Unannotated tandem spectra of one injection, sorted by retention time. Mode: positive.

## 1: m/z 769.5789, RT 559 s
769.5787(100); 765.6082(2); 766.6248(2); 767.6342(1); 311.2899(1); 255.2328(1); 210.0721(1); 767.4841(1); 173.0549(1); 228.1974(1); 283.2654(1); 562.4227(1); 146.1128(1); 233.1761(1)

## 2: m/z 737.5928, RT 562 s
737.5933(100); 283.2572(8); 735.4430(6); 137.1344(5); 255.2128(5); 735.6160(4); 263.2487(4); 198.1853(4); 83.0841(4); 284.2357(4); 109.0970(4); 735.5327(4); 370.1961(3); 481.3370(3)

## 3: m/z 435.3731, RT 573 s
98.9868(100); 116.9957(12)

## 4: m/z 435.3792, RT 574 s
98.9876(100); 116.9983(16)

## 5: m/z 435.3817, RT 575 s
98.9887(100); 117.0010(22); 160.1152(6); 80.9775(5); 230.2034(5); 169.2060(4)

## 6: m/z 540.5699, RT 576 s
522.5600(100); 537.4281(37); 540.5693(36); 284.3145(31); 523.5634(20); 266.3017(17); 302.3246(15); 256.2797(13); 538.4321(10); 504.5443(10); 538.5488(7); 285.3149(6); 95.0933(4)

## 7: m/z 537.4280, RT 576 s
522.5611(100); 537.4310(83); 266.3023(46); 284.3134(35); 256.2748(33); 254.3035(20); 236.2545(18); 523.5577(13); 250.2664(12); 504.5460(10); 81.0793(9); 366.4304(8); 270.2865(8); 534.5098(7)

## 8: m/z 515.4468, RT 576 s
143.0249(100); 89.0110(18); 329.2360(17); 161.0390(11); 115.0293(9); 179.0511(5); 330.2412(5); 145.0176(5)

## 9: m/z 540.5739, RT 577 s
522.5630(100); 540.5728(35); 523.5647(22); 537.4335(21); 284.3136(20); 256.2829(20); 538.4351(16); 302.3248(10); 504.5516(9); 524.5622(7); 266.3042(6); 109.1081(6); 285.3226(4); 303.3289(4)

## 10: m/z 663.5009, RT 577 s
607.4344(100); 663.5026(89); 439.2354(57); 495.3016(52); 608.4398(27); 383.1684(27); 551.3665(23); 327.1019(20); 251.0649(20); 496.3013(19); 384.1703(19); 440.2365(14); 307.1279(9); 328.1070(8)

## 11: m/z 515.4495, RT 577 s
143.0251(100); 89.0098(23); 329.2373(16); 144.0284(9); 115.0272(9); 161.0406(8); 156.0891(5); 225.1457(4); 113.1391(4); 274.2119(4)

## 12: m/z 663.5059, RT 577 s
663.5078(100); 607.4387(76); 439.2384(54); 495.3050(44); 608.4434(30); 551.3685(24); 327.1031(22); 383.1697(19); 440.2398(18); 251.0660(14); 496.3051(12); 384.1729(10); 307.1337(9); 609.4444(7)

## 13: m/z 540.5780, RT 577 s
522.5650(100); 284.3145(58); 256.2844(38); 540.5790(38); 523.5693(25); 537.4368(24); 266.3059(22); 538.5773(13); 524.5760(10); 302.3302(9); 254.3043(8); 282.2997(7); 504.5505(7); 81.0750(6)

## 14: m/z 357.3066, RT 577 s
357.3080(100); 119.0954(29); 101.0669(25); 275.2238(17); 133.1101(15); 121.1056(12); 215.1966(11); 161.1454(10); 185.1476(10); 147.1254(9); 261.2072(9); 81.0735(8); 79.0640(8); 263.2273(8)

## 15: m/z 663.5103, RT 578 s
663.5077(100); 607.4435(91); 439.2402(57); 495.3077(49); 551.3750(37); 608.4466(33); 383.1733(31); 327.1046(24); 251.0686(19); 496.3136(18); 440.2417(17); 384.1806(10); 552.3785(10); 609.4525(8)

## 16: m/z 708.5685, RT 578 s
663.5125(100); 495.3073(73); 664.5126(44); 439.2432(41); 607.4420(26); 383.1696(25); 608.4498(24); 551.3751(17); 327.1006(12); 251.0634(10); 705.5587(9); 705.6458(8); 496.3221(8); 328.1116(8)

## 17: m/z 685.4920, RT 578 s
685.4901(100); 311.3228(9); 440.2490(8); 326.2923(7); 360.2700(6); 312.3302(5); 359.2664(5); 683.5021(5); 328.1151(4); 459.4073(4); 683.5944(4); 665.5100(4); 576.5645(4); 105.0083(3)

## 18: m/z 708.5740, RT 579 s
439.2446(100); 495.3061(90); 664.5168(59); 663.5133(55); 551.3822(36); 708.5745(29); 440.2440(29); 496.3085(18); 552.3796(16); 327.1080(15); 608.4517(13); 147.1257(12); 383.1794(9); 95.1009(8)

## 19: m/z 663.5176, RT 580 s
439.2447(100); 663.5182(90); 495.3131(84); 607.4488(80); 383.1762(42); 496.3170(40); 327.1101(32); 551.3828(31); 440.2522(22); 251.0721(19); 608.4543(17); 307.1404(13); 384.1804(12); 552.3869(10)

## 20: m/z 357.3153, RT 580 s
357.3174(100); 119.1005(17); 133.1138(13); 108.0994(13); 233.1797(12); 147.1341(12); 175.1700(11); 215.1960(11); 95.0934(11); 199.1717(10); 159.1356(8); 181.1419(8); 257.2538(8); 115.0660(7)

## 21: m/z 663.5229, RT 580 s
663.5258(100); 439.2505(72); 607.4567(65); 495.3209(49); 383.1809(38); 327.1127(32); 551.3842(25); 608.4612(22); 440.2542(20); 496.3214(19); 251.0711(16); 328.1166(9); 147.1323(7); 441.2497(7)

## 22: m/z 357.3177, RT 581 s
357.3199(100); 161.1501(19); 95.0932(12); 181.1424(12); 247.2001(12); 173.1529(11); 215.2022(11); 141.0993(11); 133.1170(9); 121.1105(8); 157.1131(8); 283.2025(8); 280.2712(8); 229.2246(7)

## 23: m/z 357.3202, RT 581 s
357.3197(100); 135.1287(16); 161.1484(15); 109.1139(14); 95.0980(14); 133.1151(13); 119.0988(12); 261.2091(11); 211.1866(9); 275.2324(8); 229.2177(7); 81.0806(7); 101.0666(7); 99.0572(7)

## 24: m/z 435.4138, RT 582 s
98.9950(100); 117.0079(19); 160.1337(8); 85.1134(7); 268.2350(4)

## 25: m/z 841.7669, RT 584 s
841.7616(100); 97.1202(4); 837.8053(3); 657.5657(3); 641.1650(3); 770.6390(3); 830.0381(3); 602.4479(2); 839.7974(2); 812.8459(2); 531.4239(2); 598.6935(1); 828.5335(1); 838.7553(1)

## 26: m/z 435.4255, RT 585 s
98.9975(100); 117.0143(13)

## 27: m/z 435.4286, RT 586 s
98.9993(100); 117.0145(21); 85.1125(5); 267.2114(4)

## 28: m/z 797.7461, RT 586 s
797.7473(100); 793.7898(9); 794.8085(8); 283.3192(4); 795.7866(3); 255.2734(1); 311.3434(1); 787.7764(1); 795.6895(1); 215.1604(1); 783.7395(1); 256.2802(1); 406.7004(1); 500.5238(1)

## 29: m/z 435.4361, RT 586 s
99.0008(100); 117.0142(35); 160.1401(10); 107.1074(8); 163.0629(5)

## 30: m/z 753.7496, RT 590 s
753.7487(100); 751.7696(2); 709.5386(2); 750.8883(1); 751.6423(1); 283.3188(1); 718.9697(1); 569.5510(1); 706.9038(1); 750.8120(1); 711.5603(1); 228.2599(1); 692.9944(1); 299.2675(1)

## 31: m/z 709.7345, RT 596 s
709.7344(100); 495.3895(2); 165.1350(2); 707.6246(2); 453.4253(1); 319.3124(1); 427.3979(1); 440.5305(1); 706.6918(1); 639.0990(1); 697.6877(1); 705.7807(1); 658.8493(1); 672.4752(1)

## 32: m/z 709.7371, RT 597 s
709.7350(100); 255.2918(1); 95.1088(1); 707.8655(1); 706.7418(1); 707.7380(1); 453.5413(1); 413.4031(1); 233.1163(1); 479.5565(1); 706.3271(1); 707.6346(1); 175.1713(1); 384.2241(1)

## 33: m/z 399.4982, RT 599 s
135.1497(100); 137.1647(85); 121.1300(82); 111.1459(71); 109.1280(59); 191.2248(58); 95.1080(49); 93.0907(48); 245.2897(43); 163.1877(42); 149.1694(41); 165.2041(41); 311.3552(40); 177.2075(39)

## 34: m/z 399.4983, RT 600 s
399.4927(100); 95.1091(85); 137.1664(53); 109.1306(51); 177.2100(49); 135.1485(38); 149.1726(27); 163.1884(26); 221.2791(25); 179.2219(24); 235.2996(24); 111.1422(23); 151.1873(23); 164.1905(22)

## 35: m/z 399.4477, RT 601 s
399.4456(100); 95.0971(94); 135.1339(86); 149.1506(72); 151.1669(56); 81.0788(55); 137.1484(53); 109.1158(47); 177.1839(47); 107.1001(44); 163.1697(44); 123.1318(43); 205.2176(39); 161.1513(34)

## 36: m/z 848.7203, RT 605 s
311.2946(100); 283.2626(95); 848.7214(61); 284.2652(21); 135.1161(7); 312.2954(7); 89.0573(6); 93.0707(6); 98.9858(6); 807.9911(6); 269.2470(5); 205.0835(5); 366.1430(5); 435.3527(5)

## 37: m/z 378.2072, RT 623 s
355.1919(100); 335.1651(43); 356.1931(39); 333.1608(16); 337.1870(15); 201.0325(13); 204.9462(12); 257.0883(11); 336.8103(10); 353.1785(10); 337.2161(10); 168.9966(10); 254.0785(10); 149.0055(9)

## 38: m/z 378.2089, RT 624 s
355.1900(100); 335.1670(79); 353.1877(26); 283.1083(19); 151.9881(15); 226.8954(14); 179.0493(12); 356.1911(12); 212.0517(12); 190.8733(11); 222.8477(11); 281.0866(11); 331.2123(10); 351.8274(10)

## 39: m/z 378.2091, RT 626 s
355.1904(100); 335.1696(81); 356.1944(47); 255.0670(30); 353.1801(20); 337.1872(19); 351.1638(17); 331.2148(14); 172.9864(13); 336.1631(12); 331.8617(12); 204.9505(11); 187.0016(10); 325.3646(10)

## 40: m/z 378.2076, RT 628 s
355.1927(100); 353.1835(47); 335.1657(46); 356.1935(44); 333.1689(35); 337.1800(21); 334.1691(17); 165.0321(15); 351.1593(14); 331.1341(13); 134.9895(12); 202.0352(12); 159.9750(12); 345.3660(11)

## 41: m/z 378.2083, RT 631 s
355.1908(100); 335.1638(72); 356.1969(42); 336.1637(22); 337.1861(18); 255.0871(12); 333.1750(12); 323.0656(12); 89.0614(12); 353.1730(11); 279.8594(11); 213.0326(10); 375.2083(10); 126.9819(10)

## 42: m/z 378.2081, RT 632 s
355.1942(100); 335.1669(54); 356.1929(27); 353.1841(25); 336.1679(20); 337.1887(20); 276.8922(13); 357.2026(13); 354.1724(12); 187.0117(11); 146.9871(11); 331.1296(11); 334.1628(11); 186.0047(10)

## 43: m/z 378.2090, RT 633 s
355.1945(100); 335.1696(41); 356.1902(24); 353.1786(24); 337.1833(23); 299.8340(21); 333.1667(16); 282.8572(16); 304.8440(14); 165.0345(13); 336.1765(13); 243.0818(12); 332.8350(11); 280.0977(11)

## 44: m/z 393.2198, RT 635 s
347.1865(100); 365.1914(27); 155.0206(20); 144.9930(20); 366.2052(19); 311.1687(13); 348.1929(12); 330.1782(12); 307.1305(11); 138.9808(11); 180.0593(10); 140.9986(10); 278.1191(10); 314.3323(10)

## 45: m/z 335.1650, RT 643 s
335.1676(100); 220.8823(30); 125.9627(29); 209.0053(29); 217.9224(26); 269.0806(25); 225.0530(22); 333.1609(22); 188.9223(21); 282.8805(21); 256.7620(21); 281.0818(20); 298.8591(19); 203.0179(18)

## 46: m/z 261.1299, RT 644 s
261.1328(100); 219.9140(21); 237.0000(16); 209.9267(14); 210.9534(14); 160.0754(13); 236.8419(13); 199.9024(12); 236.9150(12); 186.9301(11); 149.9809(10); 247.9186(10); 151.9905(9); 168.9276(9)

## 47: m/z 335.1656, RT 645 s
335.1694(100); 226.8938(32); 291.1252(26); 177.1651(25); 189.0321(23); 293.8645(22); 201.0235(22); 254.1982(22); 269.8756(21); 298.8788(21); 171.0086(20); 243.0684(19); 246.1941(19); 282.8835(19)

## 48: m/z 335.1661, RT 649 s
335.1678(100); 226.8916(58); 282.8735(36); 185.0141(30); 220.8856(28); 144.9912(25); 215.0344(25); 329.8775(25); 276.8693(23); 227.1940(23); 189.0064(22); 159.9776(21); 246.0816(21); 114.9702(21)

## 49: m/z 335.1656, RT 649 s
335.1689(100); 333.1505(44); 291.1282(32); 282.8816(31); 309.8740(27); 281.8750(25); 264.8747(24); 232.9063(17); 331.8589(17); 283.9052(16); 134.9901(16); 140.9997(16); 111.0333(15); 290.7904(15)

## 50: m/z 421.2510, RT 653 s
355.1908(100); 357.2116(72); 375.2195(61); 127.9903(34); 356.1966(24); 351.1811(23); 375.1649(20); 333.1500(19); 171.1433(18); 344.6962(18); 293.0773(17); 373.2091(17); 398.2408(17); 310.2950(17)

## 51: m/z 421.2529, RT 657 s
375.2213(100); 355.1912(81); 357.2143(39); 337.1831(34); 376.2211(25); 227.1968(21); 358.2133(20); 393.2129(20); 356.1912(19); 197.0266(18); 375.1489(18); 309.1469(17); 333.3129(16); 341.3441(16)

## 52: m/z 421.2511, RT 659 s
375.2191(100); 355.1987(56); 357.2152(41); 335.1606(33); 376.2222(30); 331.2210(26); 393.2318(24); 356.1891(22); 351.1877(21); 394.2426(18); 337.1864(17); 285.1197(17); 131.9782(15); 336.1760(15)

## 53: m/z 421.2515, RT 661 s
375.2171(100); 357.2072(89); 355.1888(69); 335.1659(47); 356.1954(29); 180.9936(29); 374.2289(28); 365.3028(28); 339.2051(27); 85.0996(25); 227.9297(24); 146.9733(23); 393.2225(22); 189.0043(22)

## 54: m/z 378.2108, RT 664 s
355.1940(100); 335.1667(33); 353.1777(21); 351.1696(18); 356.1919(18); 333.1579(18); 315.1588(11); 336.1713(11); 337.1796(10); 229.0525(7); 191.0476(7); 354.1759(7); 159.9648(6); 255.0691(6)

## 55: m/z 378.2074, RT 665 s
355.1924(100); 335.1645(40); 336.1717(19); 337.1837(19); 227.2015(18); 333.1645(18); 353.1876(18); 283.1095(11); 356.1982(11); 205.0290(10); 354.1829(10); 327.8394(9); 155.9909(9); 331.2121(8)

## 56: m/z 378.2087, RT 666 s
355.1913(100); 335.1635(42); 356.1992(18); 336.1658(11); 275.0955(8); 314.8512(8); 333.1498(8); 183.0102(7); 255.0772(7); 353.1723(7); 239.8757(6); 354.1946(6); 165.0040(6); 337.1807(6)

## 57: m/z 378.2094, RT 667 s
355.1911(100); 335.1674(70); 353.1772(50); 336.1685(20); 337.1889(16); 354.1830(16); 138.9809(15); 356.1901(15); 198.0354(12); 201.0299(10); 329.1143(9); 155.0029(9); 353.8514(8); 149.0144(8)

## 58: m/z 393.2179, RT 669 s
347.1827(100); 149.0217(49); 327.1695(36); 329.1766(31); 365.2005(30); 283.0885(19); 335.1746(19); 150.9456(18); 311.1608(18); 366.2189(17); 150.9994(17); 345.7634(17); 293.8852(16); 266.7984(15)

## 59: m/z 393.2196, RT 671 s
347.1885(100); 365.1949(30); 348.1953(14); 329.1754(12); 327.1706(12); 151.0217(11); 370.2184(11); 201.0189(11); 345.1934(11); 345.8245(11); 313.0222(10); 352.1649(10); 281.1005(10); 202.9948(10)

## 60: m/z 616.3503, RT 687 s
286.0689(100); 616.3477(16); 243.0204(10); 268.0612(10); 287.0727(8); 394.1868(6); 95.0884(6); 370.2653(5); 360.2262(5); 346.8104(5); 313.2661(5); 562.8690(5); 613.4756(5); 344.3353(5)

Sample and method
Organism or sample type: Homo sapiens
Mass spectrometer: maXis
Study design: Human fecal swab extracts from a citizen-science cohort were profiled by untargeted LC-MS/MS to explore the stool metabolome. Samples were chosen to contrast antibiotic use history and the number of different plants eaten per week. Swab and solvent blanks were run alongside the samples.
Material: feces (swab extract)
Extract: 90% ethanol
Data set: AMG 500 09202016
Accession: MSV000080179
